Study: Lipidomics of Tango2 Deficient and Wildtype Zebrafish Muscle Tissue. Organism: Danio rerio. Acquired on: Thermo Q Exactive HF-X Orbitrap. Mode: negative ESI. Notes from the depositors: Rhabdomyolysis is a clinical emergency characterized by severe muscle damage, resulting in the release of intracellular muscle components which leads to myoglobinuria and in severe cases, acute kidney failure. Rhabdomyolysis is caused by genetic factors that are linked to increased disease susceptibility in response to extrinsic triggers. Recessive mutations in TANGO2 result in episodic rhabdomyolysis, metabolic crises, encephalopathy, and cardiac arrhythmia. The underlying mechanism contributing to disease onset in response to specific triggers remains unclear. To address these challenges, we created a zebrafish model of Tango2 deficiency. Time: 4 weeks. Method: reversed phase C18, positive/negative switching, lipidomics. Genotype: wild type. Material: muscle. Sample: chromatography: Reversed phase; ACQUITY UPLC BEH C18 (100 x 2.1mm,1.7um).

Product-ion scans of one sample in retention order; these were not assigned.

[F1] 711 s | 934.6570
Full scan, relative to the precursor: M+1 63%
strong (>30%): 78.9581 327.2339 339.3279 702.1860 702.3046

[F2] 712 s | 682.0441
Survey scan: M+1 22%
strong (>30%): 213.0142 453.0337 682.0433
medium (5-30%): 60.9367 83.0493 143.0107 229.0099 239.0115 301.7094 650.0522

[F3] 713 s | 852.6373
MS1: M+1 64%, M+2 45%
strong (>30%): 71.0129 89.0234 101.0234 119.0343 410.3662
medium (5-30%): 60.9387 60.9417 113.0232 161.0450 179.0574 314.2245 410.0749 816.6622

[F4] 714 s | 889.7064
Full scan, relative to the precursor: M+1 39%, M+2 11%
strong (>30%): 78.9581 168.0425
medium (5-30%): 61.9874 96.9592 301.7035 327.1085 530.4756 701.9858 829.6771

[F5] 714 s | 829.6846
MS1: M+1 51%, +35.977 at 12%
strong (>30%): 78.9580 168.0425
medium (5-30%): 60.9382 829.6800
weak (<5%): 160.8407

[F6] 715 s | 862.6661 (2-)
strong (>30%): 301.7049 347.0119 434.0235 435.0197 702.2057

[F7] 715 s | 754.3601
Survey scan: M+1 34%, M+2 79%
strong (>30%): 160.8415 309.2809
medium (5-30%): 60.9379 78.9581 241.2182 255.2340 281.2490 335.2953 407.1216 754.3595
weak (<5%): 152.9951 301.7053 381.1067

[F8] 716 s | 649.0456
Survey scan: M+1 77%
strong (>30%): 649.0463
medium (5-30%): 435.0231
weak (<5%): 60.9409 213.0149 265.1916 301.3622 347.0120 367.0208 387.0237 521.0211 566.9993 578.3118 580.0543 629.0388

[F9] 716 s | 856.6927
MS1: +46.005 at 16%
strong (>30%): 71.0130 78.9580 89.0235 101.0233 119.0341 436.3817
medium (5-30%): 60.9412 113.0235 152.9948 168.0421 175.9879 283.2640 335.3346 701.7552

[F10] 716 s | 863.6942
strong (>30%): 60.9366 60.9395 66.9126 68.0599 105.0977 145.9162 213.0145 215.9992 701.8621 779.4675

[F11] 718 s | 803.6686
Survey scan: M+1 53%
strong (>30%): 78.9581 168.0427
medium (5-30%): 60.9411 803.6624
weak (<5%): 160.8409

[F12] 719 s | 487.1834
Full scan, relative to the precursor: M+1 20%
strong (>30%): 73.0397 259.1066 487.1834
medium (5-30%): 60.9424 85.0399 173.0583
weak (<5%): 220.8132 426.9931

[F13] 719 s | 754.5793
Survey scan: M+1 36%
strong (>30%): 160.8416 307.2647 335.2964
medium (5-30%): 60.9383 78.9581 140.0107 241.2184 255.2345 281.2503 309.2817 381.1072 754.5867
weak (<5%): 702.6332 702.7498

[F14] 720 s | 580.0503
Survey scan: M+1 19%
strong (>30%): 580.0502
medium (5-30%): 367.0343
weak (<5%): 60.9426 63.9035 301.7053 491.0486 511.0594 540.0327 559.0375 560.0428

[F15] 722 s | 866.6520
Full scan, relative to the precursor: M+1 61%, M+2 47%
strong (>30%): 71.0129 89.0235 101.0233 119.0345 410.3636
medium (5-30%): 60.9429 113.0240 179.0568 301.7086 309.3189 337.3144 349.2770 703.4480 830.6735

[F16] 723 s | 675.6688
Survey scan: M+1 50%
strong (>30%): 675.6688
medium (5-30%): 60.9410
weak (<5%): 164.0462 561.9336

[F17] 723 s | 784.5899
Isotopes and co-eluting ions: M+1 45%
strong (>30%): 279.2336 325.3121
medium (5-30%): 60.9413 78.9582 164.8355 194.1475 281.2464 283.2637 301.7104 345.0889 385.8728 666.4818 702.3813 702.5065

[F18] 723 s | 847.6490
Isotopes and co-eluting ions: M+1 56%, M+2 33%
strong (>30%): 78.9581 168.0424 797.6569
medium (5-30%): 60.9420 299.9016 345.1436 702.6334

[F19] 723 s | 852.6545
strong (>30%): 279.2340 281.2492 363.3288 365.3425
medium (5-30%): 60.9387 61.9874 78.9581 168.0431 213.0146 224.0690 480.9812 702.6633 739.0518
weak (<5%): 281.7435

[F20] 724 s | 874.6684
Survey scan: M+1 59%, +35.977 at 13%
strong (>30%): 61.9874
medium (5-30%): 60.9422 78.9582
weak (<5%): 168.0426 702.8107

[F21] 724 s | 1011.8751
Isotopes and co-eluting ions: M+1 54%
strong (>30%): 104.9491 137.8712 274.7261 330.7832 703.6337

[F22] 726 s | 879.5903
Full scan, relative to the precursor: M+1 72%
strong (>30%): 61.9876 281.2493 701.3209 879.5940
medium (5-30%): 123.0371 209.8785 300.9232

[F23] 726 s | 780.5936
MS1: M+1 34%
strong (>30%): 333.2804
medium (5-30%): 60.9379 78.9581 160.8416 215.0530 215.0793 301.7031 333.2355 464.3172
weak (<5%): 196.0357

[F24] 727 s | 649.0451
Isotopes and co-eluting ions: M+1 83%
strong (>30%): 649.0460
medium (5-30%): 435.0224
weak (<5%): 60.9357 60.9389 213.0147 301.7038 329.9840 347.0125 367.0207 370.9243 387.0247 481.0052 580.0499 629.0389

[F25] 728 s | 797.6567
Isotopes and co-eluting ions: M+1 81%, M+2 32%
strong (>30%): 78.9581 168.0427
medium (5-30%): 797.6555

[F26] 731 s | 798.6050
strong (>30%): 59.0128 71.0129 78.9581 89.0234 168.0428 215.1704 281.2489 337.3108
medium (5-30%): 60.8943 60.8974 101.0236 113.0238 119.0344 618.5834

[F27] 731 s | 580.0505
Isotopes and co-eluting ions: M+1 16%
strong (>30%): 580.0499
medium (5-30%): 215.1611 367.0345
weak (<5%): 60.8928 62.0243 92.8737 165.0366 215.1833 347.0303 491.0459 559.0424 560.0447

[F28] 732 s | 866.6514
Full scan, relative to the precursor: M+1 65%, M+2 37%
strong (>30%): 60.9411 71.0128 89.0234 101.0237 119.0342 424.3797 702.4102 702.5284 830.6616
medium (5-30%): 78.9580 113.0239 187.0701 231.7670 323.3349

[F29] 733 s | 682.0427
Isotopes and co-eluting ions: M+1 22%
strong (>30%): 213.0149 453.0335 682.0441
medium (5-30%): 60.9357 60.9393 83.0491 143.0107 229.0086 239.0109 650.0518

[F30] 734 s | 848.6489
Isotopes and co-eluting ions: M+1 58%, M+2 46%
strong (>30%): 61.9873 255.2344
medium (5-30%): 60.9418 75.8978 78.9580 152.9949 168.0426 269.2508 283.2666 325.3112 702.2495

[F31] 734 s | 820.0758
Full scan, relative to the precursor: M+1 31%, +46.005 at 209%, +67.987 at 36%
strong (>30%): 60.9410 78.9582 168.0421 820.0715
medium (5-30%): 121.9792 269.2490 301.7046 398.4589 513.0831 702.4692

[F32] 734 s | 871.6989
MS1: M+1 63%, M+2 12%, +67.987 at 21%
strong (>30%): 61.9873 78.9580 168.0426 811.6703
medium (5-30%): 301.7029
weak (<5%): 148.9369 194.0314 263.9403 602.3351

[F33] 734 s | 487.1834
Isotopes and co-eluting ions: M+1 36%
strong (>30%): 73.0397 259.1068 487.1828
medium (5-30%): 85.0400 173.0583
weak (<5%): 301.1181 426.9963

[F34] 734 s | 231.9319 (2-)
strong (>30%): 99.9249 100.9326 115.9199 116.9277 129.9354 142.9436 143.9513 175.9414 186.9339 187.9417
medium (5-30%): 84.9377 127.8692 144.9228 157.9309

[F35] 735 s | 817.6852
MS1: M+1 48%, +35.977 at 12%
strong (>30%): 78.9580 168.0425
medium (5-30%): 60.9422 817.6753
weak (<5%): 701.2609

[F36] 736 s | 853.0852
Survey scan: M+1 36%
strong (>30%): 60.9420 277.2169 853.0851
medium (5-30%): 133.9779 186.9992 213.0142 305.2505 406.1521 702.2967 767.6362

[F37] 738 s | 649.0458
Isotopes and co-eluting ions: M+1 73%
strong (>30%): 649.0461
medium (5-30%): 435.0229
weak (<5%): 56.0759 60.9411 203.7578 213.0134 240.7852 347.0126 367.0197 387.0225 501.0142 521.0215 580.0450 629.0397

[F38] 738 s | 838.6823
strong (>30%): 59.0128 60.9426 71.0130 78.9581 89.0236 101.0233 152.9951 162.8381 283.2645 702.6141
medium (5-30%): 113.0234 255.2325 284.2696 622.1884

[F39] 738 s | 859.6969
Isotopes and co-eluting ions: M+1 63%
strong (>30%): 78.9581 168.0425 799.6701
medium (5-30%): 60.9415 89.0234 153.8815 702.8550 755.1100 794.4493

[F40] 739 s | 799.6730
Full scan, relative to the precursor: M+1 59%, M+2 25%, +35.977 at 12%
strong (>30%): 78.9581 168.0426 799.6684
medium (5-30%): 279.2335
weak (<5%): 280.2389

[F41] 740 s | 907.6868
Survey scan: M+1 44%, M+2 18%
strong (>30%): 215.0407
medium (5-30%): 67.0657 78.9581 85.0597 125.8731 238.8197 301.7118 585.6823 683.9260

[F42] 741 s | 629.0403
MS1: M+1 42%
strong (>30%): 629.0397
weak (<5%): 51.0528 60.9438 122.0639 162.8390 347.0136 461.0089 501.0144 609.0322

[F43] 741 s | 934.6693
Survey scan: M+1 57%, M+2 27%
strong (>30%): 96.9592 934.6730
medium (5-30%): 90.9078 121.9146 270.0151 568.2892 680.4721 703.1850 743.0776 898.6109

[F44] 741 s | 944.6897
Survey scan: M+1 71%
strong (>30%): 96.9593 944.6870
medium (5-30%): 239.8968 252.9159 338.3542 360.2089 472.2172 478.1380 702.8678

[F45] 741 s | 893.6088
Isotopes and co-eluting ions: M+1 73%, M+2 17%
strong (>30%): 99.9247 702.9164 893.6038
medium (5-30%): 72.9520 89.9329 202.8132 241.8868 254.1125 286.9267 682.4155

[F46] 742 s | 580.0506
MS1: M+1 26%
strong (>30%): 580.0502
medium (5-30%): 367.0352
weak (<5%): 60.9402 60.9432 108.8635 233.7658 317.1842 491.0436 559.0344 560.0452

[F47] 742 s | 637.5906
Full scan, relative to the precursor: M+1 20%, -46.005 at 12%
strong (>30%): 52.0621 56.9474 60.9410 222.2582 229.1228 301.7094 350.0936

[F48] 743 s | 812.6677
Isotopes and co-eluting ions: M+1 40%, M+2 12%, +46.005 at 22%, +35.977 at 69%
strong (>30%): 59.0128 78.9581 89.0235 168.0427 812.6679
medium (5-30%): 60.9410 71.0130 101.0237 113.0235 119.0342 283.2640 632.5958
weak (<5%): 349.2741 701.1722

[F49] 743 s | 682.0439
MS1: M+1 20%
strong (>30%): 213.0146 453.0341 682.0446
medium (5-30%): 60.9397 60.9429 92.9947 143.0111 229.0098 650.0583
weak (<5%): 239.0102 289.9818

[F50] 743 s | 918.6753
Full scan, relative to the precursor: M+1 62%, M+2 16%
strong (>30%): 96.9591 918.6733
medium (5-30%): 70.0859 110.8989 170.0065 301.7106 551.8054 671.2623 702.0168 875.0725

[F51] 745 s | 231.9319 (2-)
strong (>30%): 99.9249 100.9327 115.9199 116.9278 142.9436 143.9516 175.9415 186.9340 187.9416
medium (5-30%): 84.9376 127.8696 129.9359 144.9226 157.9309

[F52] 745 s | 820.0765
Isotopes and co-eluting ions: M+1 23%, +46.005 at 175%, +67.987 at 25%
strong (>30%): 78.9582 820.0785
medium (5-30%): 168.0434 168.1512 269.2492 528.3961 759.7641

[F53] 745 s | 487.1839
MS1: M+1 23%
strong (>30%): 73.0397 259.1068 487.1821
medium (5-30%): 85.0398 173.0582

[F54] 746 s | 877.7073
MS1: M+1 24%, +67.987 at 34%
strong (>30%): 61.9871 78.9580 168.0424
medium (5-30%): 121.1384 250.0514 373.0506 701.3647

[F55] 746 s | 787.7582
strong (>30%): 78.9581 168.0427
medium (5-30%): 169.0463 281.2493 283.2637
weak (<5%): 152.9958 170.0470

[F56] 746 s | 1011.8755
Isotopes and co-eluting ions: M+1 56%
strong (>30%): 215.7694
medium (5-30%): 70.9057 177.0939 502.3499

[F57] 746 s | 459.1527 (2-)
strong (>30%): 245.0909
medium (5-30%): 215.7426 459.1522

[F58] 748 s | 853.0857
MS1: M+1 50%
strong (>30%): 60.9398 162.8382 426.8181 702.6843 853.0892
medium (5-30%): 60.9367 78.9580 175.0578 213.0124 513.6965 606.3555 702.8033 731.2532

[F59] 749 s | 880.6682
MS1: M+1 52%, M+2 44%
strong (>30%): 71.0130 89.0234
medium (5-30%): 101.0237 113.0238 119.0347 152.9963 179.0571 438.3961 585.7294 701.9246 744.3812

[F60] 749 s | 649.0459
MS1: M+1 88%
strong (>30%): 649.0462
medium (5-30%): 435.0240
weak (<5%): 60.9376 60.9420 60.9454 213.0150 347.0149 349.8530 367.0206 387.0265 443.8108 580.0499 629.0354
